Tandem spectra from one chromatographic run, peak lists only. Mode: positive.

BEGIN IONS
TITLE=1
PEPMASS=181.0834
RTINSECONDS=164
93.0667 99
105.0368 112
107.0905 104
110.0282 119
149.0628 124
153.0635 101
159.0775 117
165.0946 96
177.9820 91
181.0826 999
END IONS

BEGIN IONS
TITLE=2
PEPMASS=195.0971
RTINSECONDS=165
105.0280 941
145.0336 999
191.0216 782
END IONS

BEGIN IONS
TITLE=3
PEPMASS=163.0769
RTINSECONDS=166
105.0359 259
106.0408 59
163.0737 999
END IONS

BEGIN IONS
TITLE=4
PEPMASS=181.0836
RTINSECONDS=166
105.0247 85
108.9478 83
114.9696 20
114.9956 51
124.1011 100
153.1385 125
159.9713 165
181.0837 999
END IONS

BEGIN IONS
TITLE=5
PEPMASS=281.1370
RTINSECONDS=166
105.0375 48
115.0743 47
123.0432 51
129.0925 49
225.1322 59
261.1187 49
263.2041 48
265.1573 74
279.1092 54
281.1391 999
END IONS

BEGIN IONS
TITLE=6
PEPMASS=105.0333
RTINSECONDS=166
104.8989 176
105.0336 999
105.0593 146
105.2620 36
END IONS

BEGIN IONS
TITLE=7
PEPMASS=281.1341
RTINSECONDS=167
115.0681 73
123.0282 72
160.9890 86
161.0968 75
236.1293 79
263.1304 127
263.1761 100
265.1233 77
265.2531 153
281.1346 999
END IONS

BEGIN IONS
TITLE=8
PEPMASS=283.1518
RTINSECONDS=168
153.0854 168
169.0587 240
171.1423 278
255.0770 162
265.1045 177
265.1383 179
265.2543 214
267.1214 203
281.1420 509
283.1503 999
END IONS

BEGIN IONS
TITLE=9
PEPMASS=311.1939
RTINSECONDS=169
151.0768 635
180.0612 478
197.0744 413
202.1315 467
261.0695 407
270.0893 423
295.1262 385
309.1264 999
309.1643 391
309.2089 478
END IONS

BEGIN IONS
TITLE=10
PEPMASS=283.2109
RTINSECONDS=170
112.0885 120
123.0452 122
183.0977 62
191.0528 55
207.2097 55
225.1067 58
247.2413 78
265.2468 141
281.1354 63
283.2110 999
END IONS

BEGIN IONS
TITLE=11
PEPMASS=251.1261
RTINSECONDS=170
97.0603 60
117.0840 63
160.0755 60
165.0638 93
178.0958 57
193.0085 67
215.0239 113
222.0845 57
233.0609 66
251.1257 999
END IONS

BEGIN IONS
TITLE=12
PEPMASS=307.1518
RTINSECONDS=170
111.0644 154
167.0720 130
229.1261 105
249.1247 112
266.0706 156
273.1725 106
289.1502 108
289.2300 128
305.1548 124
307.1519 999
END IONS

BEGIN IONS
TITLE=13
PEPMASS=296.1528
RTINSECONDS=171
123.1220 696
133.0657 606
144.0596 999
183.1348 831
193.1286 741
215.0333 763
237.1132 831
237.2031 797
279.2385 775
296.1527 999
END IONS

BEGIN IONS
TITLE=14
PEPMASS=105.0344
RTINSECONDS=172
105.0086 172
105.0353 999
105.0632 173
END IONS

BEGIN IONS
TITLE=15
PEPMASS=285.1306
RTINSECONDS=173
105.0367 109
119.0894 80
173.1007 120
185.0793 69
217.1417 75
243.1205 75
247.2416 119
265.2491 84
283.1538 145
285.1270 999
END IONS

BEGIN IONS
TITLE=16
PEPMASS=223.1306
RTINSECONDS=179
85.0582 113
105.0278 159
163.1162 134
163.1421 150
176.0398 129
179.0990 124
181.0885 168
182.1179 159
204.1404 124
223.1281 999
END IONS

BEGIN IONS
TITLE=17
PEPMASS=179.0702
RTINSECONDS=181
89.0421 53
107.0721 85
119.0561 44
123.0375 36
136.0505 45
147.0445 235
161.0624 143
163.1192 115
163.1345 137
179.0681 999
END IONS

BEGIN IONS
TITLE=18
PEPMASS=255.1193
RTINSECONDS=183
99.0460 95
108.0405 96
157.1008 90
163.0752 88
181.1131 91
219.2108 138
237.1819 80
239.1292 87
239.1407 107
255.1170 999
END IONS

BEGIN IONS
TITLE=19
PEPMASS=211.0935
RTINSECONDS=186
95.0855 10
105.0350 63
105.0719 5
134.0951 6
149.0603 210
150.0633 13
181.0737 5
188.0730 5
211.0936 999
END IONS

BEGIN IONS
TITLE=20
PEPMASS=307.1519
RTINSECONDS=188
137.0654 55
165.1229 58
193.1201 48
220.1150 46
261.1133 52
268.0855 57
269.1301 44
289.1149 48
305.1400 61
307.1511 999
END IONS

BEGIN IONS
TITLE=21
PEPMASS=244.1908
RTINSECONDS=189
151.1507 438
165.1348 357
167.0862 416
183.1332 452
191.1507 343
198.1394 343
198.1819 737
207.1341 999
227.1238 583
227.1585 365
END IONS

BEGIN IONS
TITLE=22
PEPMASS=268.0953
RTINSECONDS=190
97.0656 282
137.0943 279
165.0840 362
170.0615 299
171.0830 259
209.1214 511
231.1026 375
249.0523 312
249.1075 999
249.1563 305
END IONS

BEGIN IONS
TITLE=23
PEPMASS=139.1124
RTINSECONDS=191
93.0613 294
95.0876 153
97.0961 193
111.1106 238
139.1084 999
END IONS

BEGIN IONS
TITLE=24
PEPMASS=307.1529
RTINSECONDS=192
151.0405 999
166.0934 662
167.0736 601
215.0016 530
222.1387 662
245.0713 510
248.0451 622
263.0848 530
291.0976 581
305.1596 642
END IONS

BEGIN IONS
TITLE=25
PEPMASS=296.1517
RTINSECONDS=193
107.0543 638
107.0859 721
119.0835 514
177.0420 562
183.1020 534
215.0234 520
215.1327 541
279.1388 610
279.2292 743
296.1530 999
END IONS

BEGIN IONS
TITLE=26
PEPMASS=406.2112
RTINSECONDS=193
90.0463 957
177.0891 943
181.0508 804
191.0719 860
233.0773 915
256.0388 985
266.9735 818
272.1720 832
278.0709 832
406.2061 999
END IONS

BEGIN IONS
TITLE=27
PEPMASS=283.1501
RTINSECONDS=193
93.0716 73
197.1069 73
205.1172 81
247.2415 97
249.1233 74
265.1141 77
265.2563 135
266.1559 82
267.1599 105
283.1471 999
END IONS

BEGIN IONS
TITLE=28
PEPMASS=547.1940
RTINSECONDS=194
233.0738 101
335.1841 29
337.1045 999
338.1095 132
END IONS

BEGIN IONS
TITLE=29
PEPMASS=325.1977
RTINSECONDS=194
107.0509 57
121.1001 66
234.1723 60
238.1268 57
247.0089 52
263.1291 65
265.2565 61
309.1662 69
323.1881 141
325.1952 999
END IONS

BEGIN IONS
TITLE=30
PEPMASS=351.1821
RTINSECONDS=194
85.0646 79
149.0562 72
233.0812 102
262.1258 96
279.1110 85
314.2439 70
333.1656 141
349.1625 310
349.1990 95
351.1794 999
END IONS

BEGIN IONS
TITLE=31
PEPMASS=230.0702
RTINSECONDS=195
105.0343 829
150.0608 345
160.9923 196
179.0005 148
181.0354 168
197.0104 342
207.0511 229
212.1008 122
215.0243 521
230.0702 999
END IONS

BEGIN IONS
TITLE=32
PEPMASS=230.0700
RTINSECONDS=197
105.0316 999
106.0395 253
149.0612 289
150.0625 377
160.9866 164
179.0041 169
207.0542 175
212.0916 235
215.0232 799
230.0719 416
END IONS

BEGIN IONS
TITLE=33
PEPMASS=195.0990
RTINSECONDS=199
85.0631 27
105.0348 26
131.0921 15
165.9889 7
167.1120 17
177.1251 14
195.0972 999
END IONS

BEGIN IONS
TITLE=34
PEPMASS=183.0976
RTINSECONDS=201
108.0773 225
110.1070 266
123.0469 202
124.0881 198
139.1096 266
141.9569 393
155.1122 217
160.0558 270
165.0858 501
183.0957 999
END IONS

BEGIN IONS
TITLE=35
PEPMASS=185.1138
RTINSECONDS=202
110.0963 66
123.0804 60
138.0924 64
139.1095 74
141.0945 54
159.0310 43
161.0680 50
167.1085 129
179.0972 71
185.1146 999
END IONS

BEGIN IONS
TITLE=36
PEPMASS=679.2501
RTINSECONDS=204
335.1898 22
337.1014 543
338.0764 49
338.1063 131
351.1737 31
365.1385 999
366.1331 199
367.1505 64
367.1978 34
END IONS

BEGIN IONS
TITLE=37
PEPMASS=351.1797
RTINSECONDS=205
89.0680 277
167.0438 292
235.0927 769
236.1076 379
293.1332 999
333.1956 354
334.1828 303
335.2039 292
336.2079 281
349.1666 798
END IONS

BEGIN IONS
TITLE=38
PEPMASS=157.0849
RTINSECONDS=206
99.0434 133
99.0838 123
101.0227 55
157.0831 999
END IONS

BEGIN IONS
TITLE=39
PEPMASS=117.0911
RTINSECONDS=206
88.9311 999
89.0631 372
END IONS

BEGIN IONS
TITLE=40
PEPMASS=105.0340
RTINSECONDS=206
105.0362 999
105.0729 274
105.1934 51
END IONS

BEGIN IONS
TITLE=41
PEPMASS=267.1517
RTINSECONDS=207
95.0780 384
109.1049 480
119.0831 352
178.0894 378
187.0947 359
198.0083 346
204.0400 339
217.0758 333
249.1542 999
250.0439 275
END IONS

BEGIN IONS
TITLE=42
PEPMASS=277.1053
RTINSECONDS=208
107.0887 69
109.1154 101
183.1021 97
199.1066 64
199.1465 72
207.1183 69
241.1341 82
267.0579 72
275.2035 64
277.1013 999
END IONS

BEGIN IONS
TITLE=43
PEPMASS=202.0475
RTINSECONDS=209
97.0704 284
99.0740 273
105.0629 273
139.1028 464
140.1148 306
141.0934 262
168.9860 273
179.0041 349
185.1110 344
202.0456 999
END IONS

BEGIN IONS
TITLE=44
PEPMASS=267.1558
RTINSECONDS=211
130.0763 77
167.1131 70
169.1158 47
177.0247 49
193.0891 49
209.1101 55
234.1015 50
265.1037 56
265.2417 57
267.1546 999
END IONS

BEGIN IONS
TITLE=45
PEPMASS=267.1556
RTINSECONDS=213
112.0535 83
112.0732 76
133.1020 73
197.1358 96
210.1235 82
233.1526 85
241.9885 77
261.1152 82
263.0902 81
267.1552 999
END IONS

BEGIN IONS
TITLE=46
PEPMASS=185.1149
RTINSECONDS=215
85.0346 57
105.0365 78
125.0604 45
139.1077 42
140.1116 38
166.0875 34
167.0991 46
168.1128 35
169.0963 51
185.1142 999
END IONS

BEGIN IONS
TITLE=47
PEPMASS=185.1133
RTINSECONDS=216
105.0616 101
123.0897 55
163.1124 398
164.1114 113
170.0651 36
185.1168 999
END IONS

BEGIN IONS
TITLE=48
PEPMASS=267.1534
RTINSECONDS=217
173.1204 999
187.0728 709
196.1260 529
227.1482 819
232.1272 500
249.1464 599
249.2051 519
250.0742 559
251.1300 599
263.0614 709
END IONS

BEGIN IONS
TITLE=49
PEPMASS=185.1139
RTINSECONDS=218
84.9558 724
107.0839 420
149.1230 897
163.1089 999
164.1114 680
END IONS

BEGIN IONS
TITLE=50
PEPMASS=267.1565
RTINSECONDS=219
95.0870 128
111.1200 94
157.0887 105
165.9678 116
227.1226 95
249.1114 100
249.1377 92
249.1565 155
265.1451 150
267.1540 999
END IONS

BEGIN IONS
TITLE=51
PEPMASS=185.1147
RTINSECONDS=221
99.0658 653
145.0528 794
145.1060 615
160.9683 653
163.0987 500
163.1227 423
167.1049 999
181.1227 577
END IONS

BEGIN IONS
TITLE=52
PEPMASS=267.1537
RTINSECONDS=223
106.0191 74
121.1057 94
124.1126 72
183.0679 85
211.0810 76
229.2283 75
243.0230 79
253.0509 74
265.1499 187
267.1554 999
END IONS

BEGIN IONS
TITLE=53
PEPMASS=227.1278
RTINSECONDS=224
109.1047 808
129.0530 374
149.0611 999
157.0583 408
170.9328 367
181.1239 394
184.9728 374
201.0862 408
211.0932 625
211.1661 374
END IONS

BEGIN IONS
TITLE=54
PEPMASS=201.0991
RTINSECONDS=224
110.1029 826
116.0031 807
141.0900 769
154.0616 999
182.0992 596
182.1247 749
197.0150 500
END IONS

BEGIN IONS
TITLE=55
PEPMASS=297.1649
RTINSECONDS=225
125.0896 368
153.1207 435
172.1275 999
192.0746 383
209.1008 471
239.2318 492
257.2520 575
279.2017 652
295.1501 388
297.1684 652
END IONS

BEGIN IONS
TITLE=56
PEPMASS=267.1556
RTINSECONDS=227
107.0866 215
133.0160 136
177.1121 131
198.1534 158
213.1194 124
249.0996 134
249.1490 265
251.1326 148
265.1369 166
267.1542 999
END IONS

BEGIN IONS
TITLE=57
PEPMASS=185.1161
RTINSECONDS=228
84.0676 137
97.0493 144
107.0569 103
127.0738 107
161.9907 111
163.0877 117
163.1145 199
181.0331 90
181.1259 113
185.1150 999
END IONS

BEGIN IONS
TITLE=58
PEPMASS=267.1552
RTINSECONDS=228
97.0862 121
111.1109 127
133.0992 113
149.0955 127
171.0843 115
181.0818 174
227.0901 127
243.0589 108
249.1877 121
267.1559 999
END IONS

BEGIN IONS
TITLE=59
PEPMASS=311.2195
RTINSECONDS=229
155.1078 529
165.1288 302
211.1321 596
211.1653 599
212.1723 360
233.1373 419
275.1972 368
293.2175 999
295.1974 513
309.1805 325
END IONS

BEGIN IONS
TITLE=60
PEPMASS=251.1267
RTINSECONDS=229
119.0909 111
155.1021 119
158.1136 104
191.0619 106
212.9979 113
222.8995 111
233.1311 102
233.1610 113
235.1402 113
251.1235 999
END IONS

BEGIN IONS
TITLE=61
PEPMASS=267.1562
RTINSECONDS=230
105.0339 125
167.0550 88
178.9947 88
192.0766 109
206.1172 110
223.1273 100
251.1871 93
261.0813 95
263.0750 107
267.1553 999
END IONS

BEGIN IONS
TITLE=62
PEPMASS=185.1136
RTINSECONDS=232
97.0889 175
143.9986 152
153.0842 179
155.9403 183
161.0979 264
163.1137 999
167.0603 198
169.0708 136
181.1287 175
END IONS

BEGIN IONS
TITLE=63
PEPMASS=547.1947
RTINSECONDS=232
233.0776 203
234.0888 42
335.1380 22
335.1752 32
336.1929 24
337.0310 28
337.1040 999
338.1107 216
339.0288 21
END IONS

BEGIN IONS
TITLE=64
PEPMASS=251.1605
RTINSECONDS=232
98.0693 56
101.0624 63
105.0265 73
105.0682 55
111.0843 100
158.1119 48
215.0320 56
245.1117 70
249.0580 73
251.1619 999
END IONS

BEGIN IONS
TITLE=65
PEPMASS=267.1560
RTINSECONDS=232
97.1052 659
105.0359 762
120.9987 504
135.1226 762
141.0797 597
149.0945 504
167.0595 741
206.1123 762
209.1068 999
222.1589 536
END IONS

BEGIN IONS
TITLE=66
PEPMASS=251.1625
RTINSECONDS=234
117.0645 118
159.1147 151
211.1367 172
233.1340 132
234.9062 58
251.1615 999
END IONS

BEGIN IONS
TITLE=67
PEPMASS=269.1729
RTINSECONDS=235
93.0572 154
105.0313 176
117.0634 141
125.0584 151
141.0574 143
159.1215 224
165.0859 148
182.1228 164
267.1519 191
269.1696 999
END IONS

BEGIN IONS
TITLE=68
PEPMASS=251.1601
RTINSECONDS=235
107.0788 143
160.1227 116
162.0937 76
229.0757 102
233.1555 61
234.1285 116
235.1175 72
249.0986 51
251.1622 999
END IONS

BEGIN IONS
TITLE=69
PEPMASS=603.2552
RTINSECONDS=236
261.1082 179
262.1205 25
363.1805 52
365.0229 25
365.0648 70
365.1336 999
366.1392 219
367.1334 49
367.2029 35
601.2697 29
END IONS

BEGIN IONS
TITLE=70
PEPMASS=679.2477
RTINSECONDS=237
337.1025 607
338.1096 65
351.2097 45
365.0011 24
365.0442 39
365.1349 999
365.1924 20
366.1370 190
367.1524 32
END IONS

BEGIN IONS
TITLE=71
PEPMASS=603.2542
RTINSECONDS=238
134.0307 48
161.0947 49
169.0474 49
221.0692 47
261.1080 158
262.0894 61
365.1380 999
366.1371 205
391.1061 53
601.3135 49
END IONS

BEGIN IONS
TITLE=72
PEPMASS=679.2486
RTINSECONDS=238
337.1034 529
338.1102 95
349.1760 24
351.2208 24
365.1353 999
366.1375 163
367.1473 22
END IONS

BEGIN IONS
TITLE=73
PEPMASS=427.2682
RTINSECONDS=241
111.0490 84
127.0834 68
163.0783 87
185.0826 72
310.1126 73
313.1437 71
409.2150 118
425.2174 152
425.2498 151
427.2619 999
END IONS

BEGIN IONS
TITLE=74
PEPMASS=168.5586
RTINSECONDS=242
94.0753 228
105.0201 170
105.0367 999
109.1016 179
116.9993 117
133.0142 274
END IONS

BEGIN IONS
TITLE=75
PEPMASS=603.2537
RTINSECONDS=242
261.1095 288
262.1158 33
365.1344 999
366.1378 194
367.1329 59
367.2088 30
END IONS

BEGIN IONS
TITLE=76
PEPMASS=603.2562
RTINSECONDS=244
261.1071 191
262.1066 33
365.1325 999
366.0674 37
366.1354 228
367.1442 29
END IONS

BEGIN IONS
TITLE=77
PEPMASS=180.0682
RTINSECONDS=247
105.0129 639
105.0310 999
115.0101 166
119.0900 241
139.0706 256
155.0453 331
160.9905 573
163.1004 199
163.1293 265
173.0413 185
END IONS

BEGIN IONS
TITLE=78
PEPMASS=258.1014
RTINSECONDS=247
117.0885 285
124.0520 278
141.0911 223
160.9805 233
163.0754 999
164.0780 477
179.0063 264
239.1258 409
240.1150 591
258.1034 632
END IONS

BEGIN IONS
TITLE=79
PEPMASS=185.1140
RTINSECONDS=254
105.0312 101
106.0413 104
115.0158 192
159.9597 119
163.1216 99
168.9668 121
185.1150 999
END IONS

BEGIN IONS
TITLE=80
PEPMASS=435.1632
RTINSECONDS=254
177.0416 24
177.0880 25
181.0739 31
226.0655 24
331.1962 25
377.1614 26
433.1605 29
433.2245 52
433.2780 43
435.1618 999
END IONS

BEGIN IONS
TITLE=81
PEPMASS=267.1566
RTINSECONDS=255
128.0782 51
180.1151 59
181.0951 67
205.1524 51
208.1518 58
231.1606 50
249.1498 99
251.2057 103
259.0503 52
267.1554 999
END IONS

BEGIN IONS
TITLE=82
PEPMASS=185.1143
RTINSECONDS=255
123.0985 552
142.1262 224
142.9883 328
161.0125 686
161.0950 626
163.1103 715
167.1307 552
169.1199 999
END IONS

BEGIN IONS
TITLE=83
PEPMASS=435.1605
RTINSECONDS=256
171.1064 68
189.1144 109
227.1275 466
228.1315 123
245.1390 999
246.1413 230
397.2206 121
415.2310 526
416.2399 73
433.2056 76
END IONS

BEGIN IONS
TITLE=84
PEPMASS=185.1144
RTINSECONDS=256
97.1060 65
105.0327 35
168.8697 22
169.0841 93
180.0230 115
185.1140 999
END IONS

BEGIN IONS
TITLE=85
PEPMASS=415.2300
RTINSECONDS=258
97.1023 139
165.1266 127
173.1332 127
189.1149 439
259.0928 178
261.1104 332
379.2434 156
397.2347 131
413.2529 133
415.2267 999
END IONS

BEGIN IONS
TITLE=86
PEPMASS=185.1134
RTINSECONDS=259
107.0835 141
127.0911 41
167.1091 201
179.1125 157
185.1139 999
END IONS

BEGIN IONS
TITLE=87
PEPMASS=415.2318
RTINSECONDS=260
125.0968 156
171.0959 101
175.1063 80
189.1166 101
227.1289 343
261.1159 70
269.0944 76
357.1409 88
413.2325 93
415.2265 999
END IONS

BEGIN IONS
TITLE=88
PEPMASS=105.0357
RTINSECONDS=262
104.9897 212
105.0318 999
105.0677 117
105.1891 47
END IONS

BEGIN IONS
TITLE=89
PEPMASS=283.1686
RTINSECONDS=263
84.0568 44
84.0742 44
105.0374 87
107.0492 999
108.0371 46
108.0506 70
154.1406 45
163.1541 44
189.1261 122
241.0574 45
END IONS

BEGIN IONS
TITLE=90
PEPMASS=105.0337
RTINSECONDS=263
105.0060 79
105.0343 999
END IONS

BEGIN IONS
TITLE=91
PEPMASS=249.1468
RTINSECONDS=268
179.0364 644
187.1309 631
190.1316 460
193.0888 407
213.0368 407
213.1131 434
213.1527 999
230.1468 526
247.1319 460
END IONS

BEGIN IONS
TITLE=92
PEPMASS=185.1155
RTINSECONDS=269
111.0170 108
139.1146 332
163.0923 198
170.0493 133
180.0189 162
185.1165 999
END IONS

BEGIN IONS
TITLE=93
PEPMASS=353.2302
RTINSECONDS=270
121.0636 66
131.0842 76
181.0578 89
212.1468 66
229.1230 71
239.0655 61
289.1213 75
337.2384 171
351.2108 691
353.2254 999
END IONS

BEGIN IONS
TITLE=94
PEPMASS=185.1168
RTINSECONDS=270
85.0694 173
162.0087 126
168.1534 94
180.9779 166
185.1131 999
END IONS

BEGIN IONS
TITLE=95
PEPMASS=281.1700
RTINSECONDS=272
107.0486 417
131.0840 496
145.0705 611
161.9831 424
165.0747 424
193.0944 410
197.0658 833
211.0791 999
265.1483 618
265.2487 604
END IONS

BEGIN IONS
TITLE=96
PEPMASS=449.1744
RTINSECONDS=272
162.1214 132
185.1059 128
195.0597 117
233.0751 285
247.0249 119
279.1600 147
337.1006 119
429.2414 175
447.2643 363
449.1747 999
END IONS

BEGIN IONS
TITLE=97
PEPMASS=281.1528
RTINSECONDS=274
107.0483 631
109.0986 728
133.0637 445
205.1543 490
211.0695 999
221.1239 438
264.1995 825
265.2273 438
265.2517 496
279.1703 625
END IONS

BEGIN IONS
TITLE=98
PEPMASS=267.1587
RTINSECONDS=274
114.0375 117
119.0796 152
231.1819 125
233.1001 125
233.1909 111
249.1439 230
250.2200 119
251.1667 121
251.2020 443
267.1555 999
END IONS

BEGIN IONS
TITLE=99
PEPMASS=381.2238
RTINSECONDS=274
159.1218 226
169.0199 211
181.0819 300
199.1455 304
209.1096 269
293.2097 250
335.2159 570
379.1572 421
379.1965 215
381.2222 999
END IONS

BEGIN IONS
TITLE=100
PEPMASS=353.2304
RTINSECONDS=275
105.0362 80
149.0638 53
167.1030 68
234.2190 52
237.1381 54
245.1862 53
336.2378 58
351.1596 92
351.2035 228
353.2278 999
END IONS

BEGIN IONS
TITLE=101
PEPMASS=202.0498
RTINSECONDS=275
89.0182 828
147.0998 633
181.0049 280
183.0952 633
183.1376 999
189.1195 390
END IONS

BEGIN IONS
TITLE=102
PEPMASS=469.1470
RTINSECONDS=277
233.0751 258
259.0786 132
261.1084 999
309.2435 207
329.1753 118
439.1303 126
467.2013 137
467.2557 199
467.2946 180
469.1536 897
END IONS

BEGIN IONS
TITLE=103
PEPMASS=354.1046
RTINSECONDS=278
93.0750 837
123.0399 755
125.0900 813
165.0860 674
175.1427 732
295.1310 744
319.1352 837
335.1885 999
337.1920 685
352.1797 860
END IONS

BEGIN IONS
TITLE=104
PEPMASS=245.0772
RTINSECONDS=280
82.0739 76
119.1409 26
124.0875 84
146.0172 22
203.0044 94
215.0005 44
229.1342 60
245.0745 999
END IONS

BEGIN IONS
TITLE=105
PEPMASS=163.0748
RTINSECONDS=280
101.0990 101
105.0363 212
163.0727 999
END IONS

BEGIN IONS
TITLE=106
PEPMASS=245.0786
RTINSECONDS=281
99.0486 881
111.0613 830
126.0676 881
201.1328 559
203.2343 203
229.1352 999
230.1271 694
END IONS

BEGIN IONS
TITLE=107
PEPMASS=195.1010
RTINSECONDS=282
97.0322 856
105.0275 698
123.0372 999
143.9557 650
END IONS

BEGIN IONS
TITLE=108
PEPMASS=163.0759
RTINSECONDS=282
105.0349 862
163.0752 999
END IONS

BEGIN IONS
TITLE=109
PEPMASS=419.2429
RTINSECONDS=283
99.0397 156
195.1747 163
203.1115 203
205.0536 163
213.0965 148
235.1748 148
251.1355 163
337.1028 166
417.1833 153
419.2379 999
END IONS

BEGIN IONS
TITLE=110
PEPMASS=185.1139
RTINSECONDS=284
116.0696 202
124.0888 78
146.1333 202
163.1192 144
170.0578 175
185.1149 999
END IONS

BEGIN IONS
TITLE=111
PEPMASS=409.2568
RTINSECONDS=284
99.0487 76
119.0819 89
137.0950 98
230.9305 84
250.1561 76
346.2037 82
407.1333 99
407.2116 121
407.2511 83
409.2529 999
END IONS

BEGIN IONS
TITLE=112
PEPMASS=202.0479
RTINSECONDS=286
95.0978 181
121.0627 137
184.0793 112
202.0514 999
END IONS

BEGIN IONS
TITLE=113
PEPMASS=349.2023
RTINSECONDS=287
151.1136 96
165.0998 86
171.1113 96
209.0850 98
211.0847 106
235.1044 96
247.0950 96
309.1782 86
347.1798 208
349.2040 999
END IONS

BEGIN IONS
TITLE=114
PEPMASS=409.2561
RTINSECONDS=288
141.0918 58
163.0438 57
183.0496 63
198.0630 58
205.0859 61
249.1517 56
333.2506 58
407.2114 61
407.2457 74
409.2513 999
END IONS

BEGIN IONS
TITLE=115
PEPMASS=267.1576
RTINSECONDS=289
95.0793 999
107.0866 577
127.0809 655
129.0947 710
137.0852 799
248.1634 633
249.1402 788
249.1528 821
265.1346 588
265.2488 622
END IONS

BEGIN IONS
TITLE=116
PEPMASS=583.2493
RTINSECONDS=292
267.1589 90
269.1323 74
337.1055 999
337.1966 77
337.2213 62
338.0493 106
338.1098 320
365.1422 68
580.3162 81
581.3018 101
END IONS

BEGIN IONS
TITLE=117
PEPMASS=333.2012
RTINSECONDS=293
90.0460 68
149.0589 999
150.0667 104
207.1397 62
243.2059 59
261.1813 69
279.2259 105
297.2458 57
315.1317 62
333.2000 758
END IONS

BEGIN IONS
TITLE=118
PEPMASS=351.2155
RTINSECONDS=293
161.1341 64
171.1124 53
183.1000 46
211.0961 82
263.0801 51
277.1808 46
293.1892 51
349.1777 123
349.1936 143
351.2119 999
END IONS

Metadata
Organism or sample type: Homo sapiens
Mass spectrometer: maXis
Treatment: decomposition of donor body outdoors
Clinical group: deceased
Extract: 80% methanol
Method: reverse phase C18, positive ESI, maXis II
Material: skin swab
Dataset: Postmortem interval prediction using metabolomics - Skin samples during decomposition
